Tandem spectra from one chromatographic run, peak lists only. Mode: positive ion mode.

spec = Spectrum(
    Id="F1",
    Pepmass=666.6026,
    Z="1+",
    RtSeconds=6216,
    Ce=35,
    peak_list=[(649.1900,23),(648.2637,100),(638.6472,20),(624.7758,22),(610.2206,23),(606.9274,38),(578.4261,28),(537.5762,30),(380.2955,23),(248.9065,20)]
)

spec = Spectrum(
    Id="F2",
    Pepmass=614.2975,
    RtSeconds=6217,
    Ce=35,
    peak_list=[(597.5641,31),(596.5379,67),(595.4965,100),(583.5654,25),(569.5912,17),(568.6520,17),(567.5375,57),(555.5567,33),(553.3661,30),(315.2875,31)]
)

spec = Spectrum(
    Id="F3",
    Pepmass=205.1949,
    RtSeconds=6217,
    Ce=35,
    peak_list=[(177.0627,2),(163.0824,10),(149.0572,100),(135.0374,37),(123.1109,10),(121.0479,16),(109.0688,23),(106.9778,5),(95.0745,19),(80.9695,3)]
)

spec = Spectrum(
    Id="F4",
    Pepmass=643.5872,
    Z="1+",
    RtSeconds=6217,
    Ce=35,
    peak_list=[(626.8323,28),(625.6487,100),(624.9819,38),(615.5657,26),(611.4807,20),(599.5406,16),(585.2580,64),(583.4342,17),(555.2966,29),(415.1715,18)]
)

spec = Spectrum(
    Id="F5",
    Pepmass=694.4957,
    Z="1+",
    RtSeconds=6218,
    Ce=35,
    peak_list=[(677.6707,33),(676.5504,30),(675.4885,97),(663.5441,100),(636.4507,51),(633.6631,29),(564.3470,34),(556.6116,28),(519.2580,40),(377.4297,32)]
)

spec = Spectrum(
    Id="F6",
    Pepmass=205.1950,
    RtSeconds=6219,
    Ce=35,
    peak_list=[(177.1235,2),(163.1803,10),(149.0863,100),(135.0496,34),(123.1263,10),(121.0801,13),(108.9805,23),(107.0776,5),(95.0594,18),(81.0609,4)]
)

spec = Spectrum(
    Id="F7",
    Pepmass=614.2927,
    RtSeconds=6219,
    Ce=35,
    peak_list=[(597.4577,24),(596.4514,39),(595.5552,100),(567.7344,19),(555.6093,22),(553.5511,21),(539.4992,22),(473.1956,10),(429.3484,18),(367.1844,11)]
)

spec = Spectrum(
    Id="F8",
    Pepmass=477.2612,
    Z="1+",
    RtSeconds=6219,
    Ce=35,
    peak_list=[(459.3720,83),(449.4344,80),(445.2539,100),(433.3413,56),(431.3256,23),(419.3625,24),(415.4711,24),(325.2173,65),(279.0787,68),(251.1531,46)]
)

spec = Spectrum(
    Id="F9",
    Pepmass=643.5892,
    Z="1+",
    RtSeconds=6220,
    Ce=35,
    peak_list=[(626.6707,26),(625.5991,100),(624.7938,43),(597.7744,32),(585.4615,50),(581.4728,19),(551.7575,22),(447.7355,20),(441.3938,16),(415.1807,26)]
)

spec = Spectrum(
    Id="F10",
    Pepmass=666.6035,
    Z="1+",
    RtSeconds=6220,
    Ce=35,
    peak_list=[(649.6204,100),(648.6385,16),(635.1475,17),(625.6629,15),(623.6458,21),(607.5821,25),(583.4398,16),(480.4816,24),(473.4166,14),(296.2445,21)]
)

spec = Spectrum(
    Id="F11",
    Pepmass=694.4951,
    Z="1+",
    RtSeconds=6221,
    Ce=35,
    peak_list=[(676.7006,100),(675.7572,82),(665.9722,48),(634.5897,28),(607.5224,33),(569.5967,39),(562.9648,33),(505.3578,32),(426.4648,29),(388.4268,35)]
)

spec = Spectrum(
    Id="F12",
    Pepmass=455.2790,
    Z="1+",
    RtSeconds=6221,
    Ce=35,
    peak_list=[(438.3512,26),(437.2629,52),(424.3986,32),(423.2249,100),(323.1837,15),(286.1864,25),(285.1397,69),(230.1902,24),(229.0361,82),(211.1292,19)]
)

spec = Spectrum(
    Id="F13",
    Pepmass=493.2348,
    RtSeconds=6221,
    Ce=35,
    peak_list=[(475.4879,100),(474.5011,66),(461.3323,23),(449.3567,30),(435.4669,41),(434.4037,38),(433.4246,45),(432.3874,24),(431.4042,23),(419.2598,22)]
)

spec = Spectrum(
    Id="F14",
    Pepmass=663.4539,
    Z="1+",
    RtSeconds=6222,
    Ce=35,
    peak_list=[(644.7796,6),(618.9109,2),(607.3841,100),(601.7111,2),(561.5427,2),(551.3710,48),(518.1674,3),(498.6079,3),(497.8010,15),(495.4341,8)]
)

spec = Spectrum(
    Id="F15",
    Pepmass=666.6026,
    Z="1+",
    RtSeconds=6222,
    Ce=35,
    peak_list=[(649.7219,100),(648.9421,39),(631.8400,24),(625.7949,43),(625.1425,28),(621.4718,28),(609.4356,22),(607.3314,43),(479.5527,18),(453.3560,21)]
)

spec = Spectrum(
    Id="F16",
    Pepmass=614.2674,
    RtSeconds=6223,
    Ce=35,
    peak_list=[(596.5280,19),(595.5821,100),(583.4194,15),(569.5879,16),(567.3937,25),(557.4788,14),(555.6248,27),(553.4982,19),(525.4390,19),(365.4187,17)]
)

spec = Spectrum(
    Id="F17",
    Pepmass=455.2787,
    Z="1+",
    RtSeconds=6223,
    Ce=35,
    peak_list=[(438.4301,21),(437.3031,43),(424.3339,28),(423.3176,100),(323.1466,16),(286.1812,18),(285.1557,56),(230.0891,18),(229.0695,62),(211.1655,18)]
)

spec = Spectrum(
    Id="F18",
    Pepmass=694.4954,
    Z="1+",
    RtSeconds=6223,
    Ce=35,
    peak_list=[(676.6136,36),(675.6989,98),(635.5714,72),(549.1611,21),(534.5444,100),(516.6036,42),(492.6553,25),(490.3325,34),(440.9374,34),(437.2426,38)]
)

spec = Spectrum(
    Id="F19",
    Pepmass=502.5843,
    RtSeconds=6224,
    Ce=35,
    peak_list=[(487.2055,21),(485.7389,32),(484.7541,73),(484.0925,25),(475.4359,24),(474.6765,28),(459.3831,26),(458.4760,20),(306.3003,100),(305.2849,71)]
)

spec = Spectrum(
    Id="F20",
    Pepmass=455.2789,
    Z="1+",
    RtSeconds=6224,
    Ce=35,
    peak_list=[(438.3580,28),(437.3318,67),(424.3406,27),(423.3624,89),(323.1025,18),(286.1720,26),(285.1394,86),(230.0785,25),(229.0689,100),(211.0033,18)]
)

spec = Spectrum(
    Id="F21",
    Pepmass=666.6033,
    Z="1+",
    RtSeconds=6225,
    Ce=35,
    peak_list=[(649.7194,100),(649.0642,90),(635.6412,33),(625.4414,22),(623.6151,35),(607.7615,25),(593.8198,54),(586.8958,24),(544.1566,25),(465.8981,22)]
)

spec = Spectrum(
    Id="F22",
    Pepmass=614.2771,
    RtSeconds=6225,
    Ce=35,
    peak_list=[(596.5438,64),(595.5549,100),(581.5616,23),(569.6227,31),(568.5908,37),(567.5657,31),(556.8226,32),(555.4802,62),(553.4991,45),(525.5838,36)]
)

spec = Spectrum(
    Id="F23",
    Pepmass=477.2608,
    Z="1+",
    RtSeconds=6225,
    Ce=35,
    peak_list=[(460.3522,40),(459.3320,100),(450.4473,28),(449.3129,78),(446.3921,28),(445.3483,86),(433.4148,45),(325.1334,62),(279.0907,94),(251.0800,45)]
)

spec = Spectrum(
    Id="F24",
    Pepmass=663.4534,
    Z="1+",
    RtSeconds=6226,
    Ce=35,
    peak_list=[(645.9297,10),(644.6613,11),(616.7132,3),(607.3320,100),(561.3458,3),(551.3021,60),(549.8015,3),(518.0054,3),(497.7218,21),(495.3801,6)]
)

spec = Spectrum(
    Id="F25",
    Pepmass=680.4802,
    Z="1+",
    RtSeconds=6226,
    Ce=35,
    peak_list=[(662.5600,100),(661.4377,97),(636.8066,45),(634.4218,43),(622.5296,32),(621.5031,51),(534.6286,72),(526.6691,35),(456.3248,31),(437.3773,31)]
)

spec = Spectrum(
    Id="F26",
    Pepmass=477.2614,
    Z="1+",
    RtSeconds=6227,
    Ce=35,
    peak_list=[(460.3706,31),(459.3773,81),(450.3753,32),(449.3364,61),(446.3609,26),(445.3582,56),(433.3564,43),(325.1996,60),(279.1078,100),(251.1440,45)]
)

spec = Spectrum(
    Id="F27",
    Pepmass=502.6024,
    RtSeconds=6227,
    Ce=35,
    peak_list=[(487.3114,16),(485.4455,34),(484.4573,48),(475.4017,17),(472.3261,10),(470.3712,21),(459.5273,15),(456.4774,12),(306.2806,100),(305.1961,67)]
)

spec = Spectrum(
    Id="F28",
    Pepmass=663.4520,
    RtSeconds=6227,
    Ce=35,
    peak_list=[(654.9893,5),(645.6479,7),(644.6471,6),(607.4067,100),(606.7437,7),(604.7971,4),(551.4273,59),(498.7220,5),(497.6996,24),(495.4059,9)]
)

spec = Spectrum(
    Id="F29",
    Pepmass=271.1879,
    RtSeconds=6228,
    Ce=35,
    peak_list=[(253.1706,100),(243.1150,44),(229.0910,30),(227.2625,18),(225.2714,28),(215.0866,14),(197.0783,28),(179.0913,17),(177.1220,14),(158.1736,44)]
)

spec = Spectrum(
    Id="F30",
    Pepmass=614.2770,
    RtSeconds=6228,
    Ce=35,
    peak_list=[(596.6913,45),(595.6024,100),(583.4577,16),(569.0443,22),(567.5432,37),(555.6329,49),(553.6506,18),(539.3450,19),(526.1165,17),(525.2422,30)]
)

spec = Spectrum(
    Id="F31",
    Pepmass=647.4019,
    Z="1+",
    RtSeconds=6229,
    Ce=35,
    peak_list=[(629.5501,23),(628.6292,12),(591.5234,8),(577.5561,8),(559.5630,5),(551.5138,25),(501.4875,8),(466.4506,10),(417.4671,7),(405.3466,100)]
)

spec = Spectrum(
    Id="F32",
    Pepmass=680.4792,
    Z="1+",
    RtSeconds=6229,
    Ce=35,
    peak_list=[(662.7469,100),(661.7125,65),(622.6854,25),(582.5120,42),(498.7833,29),(437.1730,33),(393.2523,19),(380.4615,24),(349.3279,18),(306.0600,21)]
)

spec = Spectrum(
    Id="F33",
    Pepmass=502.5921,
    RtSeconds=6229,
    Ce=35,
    peak_list=[(488.4241,11),(485.5790,19),(484.4511,100),(460.2549,15),(445.4283,10),(444.5315,15),(443.4490,11),(417.1388,18),(306.3129,50),(305.2837,33)]
)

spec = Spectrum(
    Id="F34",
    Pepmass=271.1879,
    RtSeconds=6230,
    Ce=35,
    peak_list=[(253.1228,100),(243.1364,18),(235.1158,13),(229.1740,17),(215.0897,12),(211.1315,14),(203.1304,15),(197.0736,15),(187.0518,11),(158.1049,26)]
)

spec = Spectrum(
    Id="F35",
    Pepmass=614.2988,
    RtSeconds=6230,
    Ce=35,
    peak_list=[(596.5621,59),(595.5588,100),(582.4910,19),(572.4560,16),(569.5486,24),(568.6231,25),(567.5117,39),(555.5428,31),(331.2064,15),(264.9351,16)]
)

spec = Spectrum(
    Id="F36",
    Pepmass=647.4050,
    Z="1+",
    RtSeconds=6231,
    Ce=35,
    peak_list=[(629.5638,16),(628.6371,13),(591.5140,12),(577.6188,9),(559.5972,6),(551.5539,28),(501.4390,9),(466.4652,9),(405.3395,100),(388.3552,6)]
)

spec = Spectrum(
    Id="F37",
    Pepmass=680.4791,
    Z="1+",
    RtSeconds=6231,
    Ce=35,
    peak_list=[(662.9474,100),(662.3330,66),(661.5412,70),(637.4919,34),(635.8219,32),(624.5041,43),(622.6054,28),(508.5539,35),(489.3681,36),(437.4238,41)]
)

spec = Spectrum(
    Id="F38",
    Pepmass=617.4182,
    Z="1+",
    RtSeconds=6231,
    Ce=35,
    peak_list=[(599.5618,100),(598.4902,99),(580.4564,13),(572.9072,13),(559.6353,37),(558.6505,21),(557.5643,30),(523.8975,21),(517.5139,14),(439.2735,12)]
)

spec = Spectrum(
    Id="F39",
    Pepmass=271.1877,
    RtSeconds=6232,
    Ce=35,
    peak_list=[(254.1491,33),(253.1228,100),(243.2540,24),(229.1859,29),(225.1895,30),(213.0145,31),(203.1608,23),(159.1561,25),(158.0799,56),(137.1076,22)]
)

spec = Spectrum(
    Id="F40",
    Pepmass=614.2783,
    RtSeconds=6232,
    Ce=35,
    peak_list=[(596.6218,50),(595.5632,100),(581.8018,14),(568.5674,28),(567.6497,57),(555.5634,30),(525.5396,18),(509.4451,16),(441.1656,14),(295.1619,14)]
)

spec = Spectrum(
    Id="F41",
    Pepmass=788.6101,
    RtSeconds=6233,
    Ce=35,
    peak_list=[(771.4328,19),(770.5696,100),(760.5818,21),(743.8225,25),(742.9511,26),(741.6254,19),(730.8140,29),(687.7272,33),(657.9601,28),(627.8172,23)]
)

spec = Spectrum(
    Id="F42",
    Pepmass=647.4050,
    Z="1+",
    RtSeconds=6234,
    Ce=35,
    peak_list=[(629.5657,21),(628.4954,11),(591.5409,11),(577.5467,17),(551.5173,24),(501.1592,12),(466.4933,11),(417.3657,9),(405.4072,100),(318.3058,8)]
)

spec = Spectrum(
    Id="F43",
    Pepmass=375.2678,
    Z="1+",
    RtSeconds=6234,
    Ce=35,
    peak_list=[(357.4260,61),(347.4147,33),(319.2722,29),(291.3273,79),(290.2231,31),(213.1227,100),(195.1016,42),(187.0714,39),(185.1356,40),(171.0473,39)]
)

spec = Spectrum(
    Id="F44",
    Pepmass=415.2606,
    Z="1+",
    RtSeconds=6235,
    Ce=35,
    peak_list=[(397.4309,100),(396.4395,69),(383.1524,27),(365.2121,21),(341.3405,19),(327.3237,25),(322.2422,18),(261.0992,72),(255.1344,41),(209.0939,27)]
)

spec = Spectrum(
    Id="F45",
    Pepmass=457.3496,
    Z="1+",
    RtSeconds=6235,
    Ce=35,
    peak_list=[(441.3855,100),(403.3770,79),(377.3198,47),(367.3101,45),(365.3535,48),(363.3512,54),(335.2944,96),(297.2540,61),(269.1609,83),(255.1578,46)]
)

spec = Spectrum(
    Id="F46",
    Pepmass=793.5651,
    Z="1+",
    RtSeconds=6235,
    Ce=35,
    peak_list=[(775.8400,44),(679.5518,93),(659.6222,90),(621.6111,100),(601.5215,46),(563.5792,86),(543.5263,49),(505.4940,69),(447.4116,66),(389.4313,52)]
)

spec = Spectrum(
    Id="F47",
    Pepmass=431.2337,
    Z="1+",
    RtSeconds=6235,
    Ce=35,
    peak_list=[(413.2094,100),(412.3410,46),(399.2325,37),(381.2504,27),(371.3269,22),(357.3064,24),(343.1618,32),(341.0389,34),(283.1258,23),(271.1097,33)]
)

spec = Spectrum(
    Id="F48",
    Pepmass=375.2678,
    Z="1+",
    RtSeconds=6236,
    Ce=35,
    peak_list=[(357.2936,70),(347.3391,35),(295.1680,24),(291.2287,63),(290.2370,27),(213.1860,100),(195.0987,33),(187.1403,36),(185.1681,28),(171.1272,29)]
)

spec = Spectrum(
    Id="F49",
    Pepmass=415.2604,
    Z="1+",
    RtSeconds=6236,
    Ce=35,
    peak_list=[(397.4110,88),(396.2976,71),(355.3399,15),(344.8413,12),(327.0204,22),(325.3856,12),(283.3080,12),(261.1926,100),(255.1713,17),(209.2093,19)]
)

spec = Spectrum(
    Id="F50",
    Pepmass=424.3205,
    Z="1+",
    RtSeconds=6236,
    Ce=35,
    peak_list=[(406.3301,8),(393.4456,2),(392.2890,1),(391.3732,2),(375.3321,100)]
)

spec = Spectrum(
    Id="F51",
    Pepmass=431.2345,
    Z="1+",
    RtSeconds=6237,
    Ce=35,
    peak_list=[(413.3312,100),(412.4528,91),(399.3599,82),(381.3739,60),(373.4460,45),(367.2387,67),(357.1060,72),(311.2711,58),(225.0230,49),(209.1206,43)]
)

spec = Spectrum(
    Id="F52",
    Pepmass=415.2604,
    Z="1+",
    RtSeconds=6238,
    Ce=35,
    peak_list=[(396.8330,71),(383.1165,16),(369.2353,8),(365.1344,15),(327.2481,13),(261.0901,100),(255.2177,12),(246.9681,7),(239.2533,16),(164.1135,8)]
)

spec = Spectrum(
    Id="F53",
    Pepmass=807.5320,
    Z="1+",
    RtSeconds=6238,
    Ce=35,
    peak_list=[(789.7478,100),(788.6484,56),(778.8113,39),(771.2155,47),(761.9283,40),(760.9348,35),(749.7455,57),(707.8753,35),(705.6805,48),(695.8599,38)]
)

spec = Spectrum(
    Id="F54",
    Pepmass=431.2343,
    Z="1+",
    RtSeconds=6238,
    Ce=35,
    peak_list=[(413.9824,33),(413.3201,96),(412.4776,49),(399.0686,100),(385.0135,35),(373.1256,35),(367.4448,39),(363.2455,50),(343.0772,57),(331.1290,33)]
)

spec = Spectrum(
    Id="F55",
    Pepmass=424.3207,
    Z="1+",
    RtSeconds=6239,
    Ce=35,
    peak_list=[(406.4253,8),(405.6989,3),(393.4019,2),(392.3136,1),(391.3235,3),(375.3377,100),(363.3599,2)]
)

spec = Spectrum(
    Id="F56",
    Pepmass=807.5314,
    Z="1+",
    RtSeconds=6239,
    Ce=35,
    peak_list=[(789.3422,100),(778.5070,34),(747.5347,56),(705.3679,93),(693.6224,53),(680.5246,34),(677.7306,37),(653.7760,38),(590.6115,50),(311.0020,39)]
)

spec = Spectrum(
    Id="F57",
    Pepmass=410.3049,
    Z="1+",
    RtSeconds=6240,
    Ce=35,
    peak_list=[(392.3023,100),(391.3779,91),(382.3941,13),(378.0980,20),(375.3556,58),(374.7461,20),(363.8183,23),(352.1862,15),(275.3021,23),(243.1519,18)]
)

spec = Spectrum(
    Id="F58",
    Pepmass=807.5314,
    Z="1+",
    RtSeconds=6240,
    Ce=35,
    peak_list=[(790.5012,24),(762.6818,12),(748.2203,10),(733.5591,17),(705.5115,16),(566.4227,100),(548.3951,20),(491.4208,10),(375.3361,9),(318.3003,9)]
)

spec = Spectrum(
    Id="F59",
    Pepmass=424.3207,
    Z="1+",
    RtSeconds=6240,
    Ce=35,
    peak_list=[(406.3344,8),(393.3920,1),(392.3739,3),(391.3073,5),(375.3295,100),(364.4305,1),(363.3509,3)]
)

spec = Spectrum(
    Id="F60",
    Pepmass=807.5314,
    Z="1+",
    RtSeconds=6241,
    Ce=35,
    peak_list=[(790.6077,26),(789.8185,100),(789.0618,34),(749.7180,24),(748.0442,16),(719.4156,22),(671.1063,24),(491.3310,25),(415.3928,93),(311.0219,17)]
)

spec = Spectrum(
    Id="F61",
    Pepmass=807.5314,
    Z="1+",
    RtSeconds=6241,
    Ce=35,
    peak_list=[(790.1401,32),(689.6475,8),(620.6250,9),(613.5249,33),(578.3745,14),(566.4013,100),(435.3735,9),(416.3569,13),(415.5086,17),(375.1475,8)]
)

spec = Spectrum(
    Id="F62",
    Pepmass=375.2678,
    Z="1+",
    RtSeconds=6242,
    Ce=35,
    peak_list=[(358.3336,27),(357.3331,52),(347.3720,31),(291.2400,79),(290.2973,28),(213.1162,100),(195.0704,37),(187.0928,33),(185.0928,39),(171.0708,39)]
)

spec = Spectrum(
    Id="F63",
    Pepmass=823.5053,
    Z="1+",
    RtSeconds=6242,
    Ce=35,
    peak_list=[(806.6680,42),(805.7863,100),(791.7498,81),(777.6941,66),(765.4648,38),(721.5135,48),(627.3345,54),(609.4601,45),(550.5199,81),(545.2888,34)]
)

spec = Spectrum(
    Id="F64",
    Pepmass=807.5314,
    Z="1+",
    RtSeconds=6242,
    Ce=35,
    peak_list=[(791.6151,23),(790.7202,12),(614.5480,8),(613.4464,18),(567.4793,31),(566.4717,38),(549.4722,8),(483.3859,11),(416.4196,100),(415.3976,86)]
)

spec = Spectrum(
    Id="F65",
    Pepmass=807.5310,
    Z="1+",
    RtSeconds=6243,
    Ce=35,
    peak_list=[(790.5903,24),(764.8825,8),(689.9001,6),(630.3077,8),(613.6177,21),(578.3486,10),(566.3294,100),(463.4067,8),(416.4188,15),(415.4327,34)]
)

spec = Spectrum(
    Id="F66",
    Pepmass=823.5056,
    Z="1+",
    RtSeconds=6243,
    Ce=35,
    peak_list=[(805.7741,73),(791.5457,79),(779.6906,97),(763.4651,100),(545.6356,64),(496.3068,73),(495.4633,81),(443.3046,75),(411.1970,63),(407.3864,88)]
)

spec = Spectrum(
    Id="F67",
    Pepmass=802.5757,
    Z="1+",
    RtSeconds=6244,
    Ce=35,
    peak_list=[(784.6906,20),(783.8698,100),(766.1605,21),(645.0388,24),(607.8750,23),(595.7424,29),(587.6545,31),(580.4484,23),(555.6636,21),(515.6050,38)]
)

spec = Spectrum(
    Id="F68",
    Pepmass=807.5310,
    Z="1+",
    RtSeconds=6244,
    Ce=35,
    peak_list=[(791.7145,15),(790.7565,8),(749.6872,8),(695.5300,7),(614.6614,7),(613.8007,11),(567.4361,24),(566.3946,36),(416.3354,91),(415.3648,100)]
)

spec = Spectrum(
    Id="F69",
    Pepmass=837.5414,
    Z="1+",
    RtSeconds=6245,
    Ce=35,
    peak_list=[(819.5815,64),(810.0267,42),(793.7646,38),(791.4406,41),(777.5516,100),(749.8635,31),(749.1753,34),(718.7021,38),(663.4702,36),(595.7045,29)]
)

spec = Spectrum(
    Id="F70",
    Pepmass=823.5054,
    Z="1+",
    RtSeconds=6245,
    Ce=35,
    peak_list=[(805.6846,81),(779.7920,53),(777.7969,49),(763.7244,51),(761.8881,38),(711.4692,30),(689.3807,37),(551.4476,36),(550.6013,100),(481.5901,30)]
)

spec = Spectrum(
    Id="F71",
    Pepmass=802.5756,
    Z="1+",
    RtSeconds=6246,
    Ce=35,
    peak_list=[(783.6192,100),(752.6670,63),(743.7337,64),(741.8387,39),(739.7727,40),(701.9409,36),(616.0551,24),(613.4698,27),(611.6356,29),(521.0879,23)]
)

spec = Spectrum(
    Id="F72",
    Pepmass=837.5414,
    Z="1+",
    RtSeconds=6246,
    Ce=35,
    peak_list=[(820.8101,64),(810.6605,54),(809.8801,44),(793.8095,51),(777.6191,47),(761.0735,34),(708.3373,41),(703.6566,35),(657.5248,100),(642.4199,73)]
)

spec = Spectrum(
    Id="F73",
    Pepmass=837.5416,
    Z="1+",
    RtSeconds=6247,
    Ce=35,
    peak_list=[(819.6189,21),(818.8194,18),(809.6738,48),(793.5904,18),(791.8426,21),(720.2707,23),(681.4975,24),(523.3904,33),(445.2625,100),(415.3903,22)]
)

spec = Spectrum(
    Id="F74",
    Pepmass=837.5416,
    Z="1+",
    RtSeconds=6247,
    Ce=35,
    peak_list=[(820.5424,91),(819.7193,69),(809.6697,47),(777.6648,43),(720.8909,36),(681.9036,32),(657.6367,41),(639.6711,38),(546.4813,34),(445.3743,100)]
)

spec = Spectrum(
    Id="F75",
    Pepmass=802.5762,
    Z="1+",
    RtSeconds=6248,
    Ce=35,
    peak_list=[(783.6976,90),(758.9768,43),(743.9606,100),(741.7031,78),(729.8668,34),(727.6706,34),(713.6232,54),(657.9240,47),(597.8755,36),(383.3777,35)]
)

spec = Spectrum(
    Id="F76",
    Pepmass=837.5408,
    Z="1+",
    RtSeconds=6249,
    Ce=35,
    peak_list=[(809.7177,35),(805.7896,21),(791.5068,33),(790.5227,19),(777.7341,31),(667.4774,23),(611.4783,46),(524.2935,20),(445.5182,100),(411.2478,22)]
)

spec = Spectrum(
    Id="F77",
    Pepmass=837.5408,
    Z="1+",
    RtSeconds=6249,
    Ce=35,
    peak_list=[(810.7197,18),(809.5906,28),(795.7720,28),(793.4956,35),(792.5497,17),(778.8708,21),(777.8989,16),(657.5338,100),(446.4497,33),(445.5214,50)]
)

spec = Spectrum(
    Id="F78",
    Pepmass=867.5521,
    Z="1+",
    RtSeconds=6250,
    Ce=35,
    peak_list=[(849.3821,42),(835.7701,79),(808.8067,10),(778.1511,8),(736.8946,7),(717.9337,9),(703.5577,8),(637.4907,12),(597.4763,15),(445.4299,100)]
)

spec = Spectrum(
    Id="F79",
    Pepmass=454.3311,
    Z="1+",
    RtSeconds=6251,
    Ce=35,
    peak_list=[(436.2878,3),(435.5014,2),(423.2660,100),(395.3813,6)]
)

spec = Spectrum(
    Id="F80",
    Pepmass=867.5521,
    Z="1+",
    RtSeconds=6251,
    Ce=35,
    peak_list=[(850.8819,9),(849.9877,6),(838.6089,13),(836.8182,49),(835.7642,16),(824.8654,5),(688.4335,6),(591.8085,6),(446.5439,23),(445.3882,100)]
)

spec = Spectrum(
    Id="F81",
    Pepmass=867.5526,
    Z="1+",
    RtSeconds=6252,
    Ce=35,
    peak_list=[(849.1619,9),(839.8280,12),(838.6516,11),(837.8406,13),(836.7524,13),(835.7442,71),(810.0435,12),(805.8326,15),(753.0109,11),(445.3574,100)]
)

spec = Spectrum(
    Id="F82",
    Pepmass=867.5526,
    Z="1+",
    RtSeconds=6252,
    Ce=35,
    peak_list=[(850.7435,8),(849.7180,6),(837.9648,5),(836.7763,25),(835.6039,13),(808.9653,5),(807.9200,4),(805.6260,4),(446.4908,17),(445.3988,100)]
)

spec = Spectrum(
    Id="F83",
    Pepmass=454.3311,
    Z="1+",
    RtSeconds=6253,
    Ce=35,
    peak_list=[(436.3071,3),(423.2524,100),(395.3595,6),(391.2912,1)]
)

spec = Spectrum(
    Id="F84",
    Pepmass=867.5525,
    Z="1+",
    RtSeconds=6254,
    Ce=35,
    peak_list=[(852.4210,10),(839.5648,14),(838.7706,9),(837.8912,19),(836.7667,15),(835.7195,77),(823.6924,16),(809.7238,20),(807.6954,17),(445.4622,100)]
)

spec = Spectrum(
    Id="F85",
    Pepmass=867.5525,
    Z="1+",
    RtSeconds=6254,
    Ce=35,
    peak_list=[(850.8736,2),(849.8686,2),(838.6083,1),(836.7255,8),(835.7210,8),(809.5759,1),(807.4590,1),(446.3702,4),(445.3790,100),(413.4697,2)]
)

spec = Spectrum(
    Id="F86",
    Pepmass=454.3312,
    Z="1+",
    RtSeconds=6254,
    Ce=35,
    peak_list=[(436.1282,4),(435.1736,2),(423.2486,100),(395.2586,6)]
)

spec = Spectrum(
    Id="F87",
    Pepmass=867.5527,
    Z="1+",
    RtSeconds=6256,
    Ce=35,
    peak_list=[(851.6103,4),(850.8032,4),(838.7844,4),(837.7615,4),(836.6596,19),(809.7739,2),(768.6486,2),(446.3927,100),(445.3929,99),(413.3605,3)]
)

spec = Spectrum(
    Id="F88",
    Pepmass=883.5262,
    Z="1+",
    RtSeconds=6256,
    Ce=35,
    peak_list=[(865.7868,97),(854.1511,43),(826.1442,55),(825.5424,40),(823.8616,45),(795.7531,100),(735.5076,37),(721.5266,42),(702.4433,41),(701.6143,51)]
)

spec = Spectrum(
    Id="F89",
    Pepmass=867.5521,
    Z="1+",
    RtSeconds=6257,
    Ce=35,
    peak_list=[(851.7942,3),(850.5573,3),(840.9421,3),(837.8229,2),(836.7402,17),(810.9506,2),(809.3702,2),(446.4481,100),(445.3425,90),(413.4264,2)]
)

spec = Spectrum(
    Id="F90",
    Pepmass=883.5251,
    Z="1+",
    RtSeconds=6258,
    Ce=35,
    peak_list=[(865.6900,100),(865.0293,42),(847.6356,55),(839.8344,76),(828.8633,32),(826.0233,46),(825.0565,54),(821.8095,42),(795.0851,35),(701.8080,40)]
)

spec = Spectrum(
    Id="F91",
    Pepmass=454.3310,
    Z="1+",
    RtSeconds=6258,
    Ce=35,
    peak_list=[(437.2581,14),(436.3992,5),(424.3180,26),(423.2139,100),(409.1837,5),(397.3085,5),(395.3593,6),(381.1474,4),(367.2690,5),(229.1318,12)]
)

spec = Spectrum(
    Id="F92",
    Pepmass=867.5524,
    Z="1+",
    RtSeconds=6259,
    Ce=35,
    peak_list=[(851.7835,4),(850.8802,6),(837.5490,8),(836.6833,16),(823.8044,3),(811.7185,3),(810.7416,3),(808.6630,3),(446.4268,92),(445.3967,100)]
)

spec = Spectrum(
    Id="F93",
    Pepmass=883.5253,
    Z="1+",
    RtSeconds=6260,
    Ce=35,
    peak_list=[(866.1392,77),(865.0815,44),(839.7105,59),(833.6403,32),(825.9647,31),(824.8011,57),(730.2891,47),(702.6633,41),(701.6114,100),(536.5744,32)]
)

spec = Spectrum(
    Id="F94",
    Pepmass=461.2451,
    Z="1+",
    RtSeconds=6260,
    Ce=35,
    peak_list=[(444.4013,44),(443.3922,100),(429.3273,19),(403.3936,60),(400.8701,17),(399.4497,18),(373.1786,18),(255.2067,22),(206.9866,18),(193.0609,29)]
)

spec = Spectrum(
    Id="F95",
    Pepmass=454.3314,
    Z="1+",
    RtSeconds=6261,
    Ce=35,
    peak_list=[(437.3489,19),(436.5352,8),(424.2872,19),(423.2438,100),(397.2366,5),(395.3751,10),(367.3162,7),(323.1439,5),(229.1357,42),(209.1136,7)]
)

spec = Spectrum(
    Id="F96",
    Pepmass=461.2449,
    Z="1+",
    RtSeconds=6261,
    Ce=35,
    peak_list=[(444.4674,38),(443.4447,100),(433.5052,18),(429.2795,27),(416.4333,18),(403.3690,41),(401.4195,21),(335.4125,17),(255.1762,15),(193.1008,20)]
)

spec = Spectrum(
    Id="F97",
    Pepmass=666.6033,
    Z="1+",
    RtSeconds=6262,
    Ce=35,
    peak_list=[(649.0303,45),(648.3735,100),(639.5833,36),(638.4847,65),(608.7922,35),(590.6698,46),(554.4109,59),(553.4117,82),(534.6645,50),(465.2357,32)]
)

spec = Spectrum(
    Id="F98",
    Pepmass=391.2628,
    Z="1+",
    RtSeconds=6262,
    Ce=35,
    peak_list=[(373.3280,100),(363.3637,96),(345.3386,17),(297.2312,21),(259.1854,13),(231.1821,13),(225.1852,15),(213.1790,12),(197.1319,13),(195.0600,24)]
)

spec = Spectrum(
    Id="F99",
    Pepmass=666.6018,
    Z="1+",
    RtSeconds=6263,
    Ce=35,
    peak_list=[(649.6930,21),(648.8246,100),(648.0480,29),(639.8459,19),(624.0900,35),(610.4656,82),(609.4067,44),(591.3887,26),(565.5672,33),(553.5212,25)]
)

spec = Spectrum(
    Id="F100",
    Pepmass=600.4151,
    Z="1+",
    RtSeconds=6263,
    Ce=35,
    peak_list=[(582.5538,30),(581.5209,85),(563.3554,19),(555.4648,6),(541.5753,11),(508.5264,8),(507.4244,100),(377.2617,7),(221.1777,14),(209.2446,6)]
)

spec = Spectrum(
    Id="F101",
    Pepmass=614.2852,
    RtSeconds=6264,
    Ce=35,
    peak_list=[(596.5308,67),(595.5937,100),(581.3534,18),(569.7441,20),(568.4882,25),(567.4870,39),(553.5299,23),(539.3467,18),(525.4828,20),(441.3524,16)]
)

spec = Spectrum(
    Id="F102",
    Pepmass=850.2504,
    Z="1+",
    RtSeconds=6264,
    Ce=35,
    peak_list=[(832.4950,40),(831.6542,100),(791.8574,52),(789.7714,90),(761.7711,27),(706.6502,26),(647.7120,29),(603.0600,31),(601.7238,30),(559.4795,30)]
)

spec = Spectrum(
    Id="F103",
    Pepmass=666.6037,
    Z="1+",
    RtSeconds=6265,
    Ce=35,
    peak_list=[(648.7802,100),(647.3124,25),(610.7281,33),(609.4125,11),(608.6846,13),(554.4772,20),(553.3193,13),(516.0274,14),(497.5732,15),(241.0746,14)]
)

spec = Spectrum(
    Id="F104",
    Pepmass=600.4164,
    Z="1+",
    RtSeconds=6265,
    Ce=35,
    peak_list=[(582.5997,18),(581.5603,100),(568.3323,7),(563.4789,14),(539.1790,8),(525.6409,7),(507.4638,86),(441.4567,12),(377.4144,9),(221.1302,13)]
)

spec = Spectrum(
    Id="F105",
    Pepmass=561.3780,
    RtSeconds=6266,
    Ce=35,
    peak_list=[(543.5301,74),(542.6400,26),(519.3249,9),(517.6125,13),(503.6067,52),(502.8071,25),(499.2518,7),(433.5291,7),(251.1419,14),(177.0899,100)]
)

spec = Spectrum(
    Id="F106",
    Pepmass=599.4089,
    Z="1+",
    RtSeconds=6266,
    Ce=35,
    peak_list=[(582.5457,18),(581.4955,100),(580.5099,34),(567.1631,16),(563.3897,16),(555.6371,21),(553.4918,12),(552.4244,17),(549.4557,18),(515.8801,13)]
)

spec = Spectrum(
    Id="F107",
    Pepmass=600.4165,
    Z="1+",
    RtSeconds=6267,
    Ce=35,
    peak_list=[(582.5637,18),(581.5204,100),(563.5620,10),(541.4758,13),(539.4258,8),(507.4676,91),(391.4078,7),(377.3253,11),(281.3052,9),(221.1990,20)]
)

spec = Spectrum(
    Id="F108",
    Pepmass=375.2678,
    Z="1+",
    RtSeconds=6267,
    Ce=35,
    peak_list=[(357.3709,73),(319.2809,29),(291.2985,94),(290.2515,34),(235.1747,35),(213.1249,100),(195.0924,33),(187.1335,36),(185.1345,37),(171.1696,28)]
)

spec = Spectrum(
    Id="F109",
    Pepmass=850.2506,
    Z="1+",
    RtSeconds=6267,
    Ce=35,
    peak_list=[(832.8953,33),(831.9388,100),(831.2641,46),(807.9123,26),(803.9393,60),(791.6122,46),(787.7237,36),(775.5402,41),(733.3871,27),(621.1508,31)]
)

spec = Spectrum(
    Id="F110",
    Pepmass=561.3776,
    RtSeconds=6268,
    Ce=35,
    peak_list=[(543.4417,64),(542.5450,21),(533.5161,9),(515.1985,9),(503.4708,38),(502.6666,24),(501.8580,9),(487.5154,8),(251.0928,13),(177.0666,100)]
)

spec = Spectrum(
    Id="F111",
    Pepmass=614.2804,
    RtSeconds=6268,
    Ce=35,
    peak_list=[(596.4789,93),(595.4093,100),(586.5478,21),(581.3047,34),(577.7916,21),(567.5191,53),(555.5026,58),(553.5874,23),(525.4716,36),(499.1850,20)]
)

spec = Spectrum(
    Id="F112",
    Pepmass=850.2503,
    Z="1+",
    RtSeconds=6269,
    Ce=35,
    peak_list=[(832.5241,100),(831.7769,93),(792.7625,85),(791.6248,51),(789.5580,98),(762.1423,51),(635.7407,50),(567.5684,50),(547.7281,65),(372.9410,53)]
)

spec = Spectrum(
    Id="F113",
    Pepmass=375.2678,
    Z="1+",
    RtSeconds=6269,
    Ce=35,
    peak_list=[(357.4414,64),(347.3036,35),(319.2462,32),(305.3468,38),(295.3410,30),(291.2659,95),(290.2676,35),(213.1903,100),(195.0944,38),(187.1497,35)]
)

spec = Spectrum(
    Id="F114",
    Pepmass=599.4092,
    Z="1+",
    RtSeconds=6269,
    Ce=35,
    peak_list=[(581.5340,100),(580.6098,59),(567.4409,32),(549.6028,19),(543.4880,13),(541.5534,13),(525.2546,14),(507.4003,60),(365.3995,14),(221.1570,14)]
)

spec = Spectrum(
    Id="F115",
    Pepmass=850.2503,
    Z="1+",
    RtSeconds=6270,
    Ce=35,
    peak_list=[(833.4387,62),(832.5267,100),(814.4056,68),(793.5928,36),(791.8460,32),(790.6428,94),(750.9551,48),(581.4598,49),(536.6390,36),(470.7159,33)]
)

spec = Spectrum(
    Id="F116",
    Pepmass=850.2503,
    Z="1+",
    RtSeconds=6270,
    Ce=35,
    peak_list=[(834.5876,59),(833.5804,100),(808.7087,30),(791.2739,34),(736.0795,29),(657.5604,33),(619.6523,34),(577.4072,49),(491.1871,32),(471.5467,33)]
)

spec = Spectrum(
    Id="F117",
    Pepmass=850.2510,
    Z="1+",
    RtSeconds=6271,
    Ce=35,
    peak_list=[(833.4916,64),(805.6854,51),(793.7601,38),(791.5898,36),(751.2491,46),(705.4710,42),(657.5281,100),(617.5359,43),(575.5362,54),(565.3687,58)]
)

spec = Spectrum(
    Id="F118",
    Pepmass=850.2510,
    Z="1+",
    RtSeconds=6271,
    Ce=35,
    peak_list=[(833.5891,100),(832.5868,67),(819.2949,36),(805.6857,35),(793.0975,50),(774.7415,41),(722.4115,33),(672.5518,33),(477.3658,35),(429.1838,35)]
)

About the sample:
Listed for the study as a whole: Petroselinum crispum, blank sample
Mass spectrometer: LTQ-FT (Thermo Fisher Scientific)
Sample: cultivar: Paramount; organism: Petroselinum crispum; treatment: cultivation shelf grown
Title: LC-MS analysis of parsley
